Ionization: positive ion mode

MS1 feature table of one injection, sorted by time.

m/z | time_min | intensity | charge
146.987 | 15.76 | 2.5e1 | -
718.661 | 15.76 | 2.3e1 | -
514.506 | 15.76 | 1.9e1 | -
624.601 | 15.77 | 5.1e1 | -
243.880 | 15.77 | 4.3e1 | -
532.458 | 15.77 | 3.5e1 | -
579.524 | 15.78 | 5.1e1 | -
140.996 | 15.78 | 5.0e1 | -
565.521 | 15.78 | 4.7e1 | -
597.566 | 15.78 | 2.9e1 | -
706.660 | 15.78 | 2.7e1 | -
528.518 | 15.78 | 2.6e1 | -
927.165 | 15.78 | 2.2e1 | 1
507.432 | 15.78 | 1.1e1 | -
427.274 | 15.79 | 3.1e1 | -
397.199 | 15.79 | 3.0e1 | -
524.379 | 15.79 | 2.6e1 | -
638.612 | 15.80 | 5.5e1 | -
616.548 | 15.80 | 4.8e1 | -
674.613 | 15.80 | 3.9e1 | -
633.561 | 15.80 | 3.3e1 | -
693.669 | 15.80 | 2.3e1 | -
767.404 | 15.80 | 1.8e1 | -
186.149 | 15.80 | 1.4e1 | -
623.583 | 15.80 | 4.0e1 | -
642.545 | 15.80 | 3.7e1 | -
647.590 | 15.80 | 3.7e1 | -
498.465 | 15.80 | 3.4e1 | -
692.646 | 15.80 | 3.2e1 | -
165.992 | 15.80 | 1.7e1 | -
493.424 | 15.80 | 1.7e1 | -
101.016 | 15.80 | 1.5e1 | -
723.596 | 15.80 | 1.1e1 | -
102.098 | 15.80 | 1.1e1 | -
821.495 | 15.80 | 1.0e1 | -
581.551 | 15.81 | 4.6e1 | -
569.547 | 15.81 | 3.5e1 | -
680.646 | 15.81 | 2.8e1 | -
486.465 | 15.81 | 1.5e1 | -
666.637 | 15.82 | 4.2e1 | -
605.545 | 15.82 | 3.9e1 | -
182.961 | 15.82 | 3.8e1 | -
659.583 | 15.82 | 3.3e1 | -
535.475 | 15.82 | 3.0e1 | -
555.530 | 15.82 | 2.9e1 | -
541.523 | 15.82 | 2.7e1 | -
284.904 | 15.82 | 1.8e1 | -
522.467 | 15.83 | 5.2e1 | -
630.547 | 15.83 | 4.8e1 | -
584.554 | 15.83 | 3.6e1 | -
546.470 | 15.83 | 3.5e1 | -
730.653 | 15.83 | 1.9e1 | -
158.968 | 15.83 | 1.9e1 | -
667.540 | 15.83 | 1.8e1 | -
407.319 | 15.83 | 1.1e1 | -
676.617 | 15.84 | 5.7e1 | -
674.603 | 15.84 | 4.1e1 | -
534.466 | 15.84 | 4.1e1 | -
686.607 | 15.84 | 3.4e1 | -
436.341 | 15.84 | 2.9e1 | -
498.473 | 15.84 | 2.6e1 | -
223.981 | 15.84 | 2.6e1 | -
547.469 | 15.84 | 2.2e1 | -
588.504 | 15.85 | 5.1e1 | -
589.511 | 15.85 | 3.4e1 | -
146.981 | 15.85 | 3.1e1 | -
537.485 | 15.85 | 3.0e1 | -
525.478 | 15.85 | 3.0e1 | -
338.326 | 15.85 | 2.7e1 | -
653.624 | 15.85 | 1.9e1 | -
504.423 | 15.85 | 1.7e1 | -
519.441 | 15.85 | 1.1e1 | -
512.480 | 15.86 | 4.3e1 | -
658.583 | 15.86 | 4.1e1 | -
551.497 | 15.86 | 3.8e1 | -
243.881 | 15.86 | 3.6e1 | -
661.585 | 15.86 | 3.1e1 | -
656.551 | 15.86 | 2.8e1 | -
553.520 | 15.86 | 4.3e1 | -
560.479 | 15.86 | 4.0e1 | -
617.528 | 15.86 | 3.6e1 | -
694.664 | 15.86 | 3.2e1 | -
667.647 | 15.86 | 2.7e1 | -
657.567 | 15.86 | 2.6e1 | -
621.406 | 15.86 | 1.5e1 | -
602.526 | 15.87 | 5.8e1 | -
588.511 | 15.87 | 5.5e1 | -
633.574 | 15.87 | 4.5e1 | -
508.445 | 15.87 | 4.1e1 | -
593.540 | 15.87 | 3.6e1 | -
570.559 | 15.87 | 3.4e1 | -
229.136 | 15.87 | 2.4e1 | -
726.640 | 15.87 | 1.5e1 | -
648.599 | 15.88 | 5.8e1 | -
688.608 | 15.88 | 4.5e1 | -
539.498 | 15.88 | 4.1e1 | -
639.611 | 15.88 | 3.9e1 | -
652.625 | 15.88 | 3.9e1 | -
518.430 | 15.88 | 2.4e1 | -
182.186 | 15.88 | 2.0e1 | -
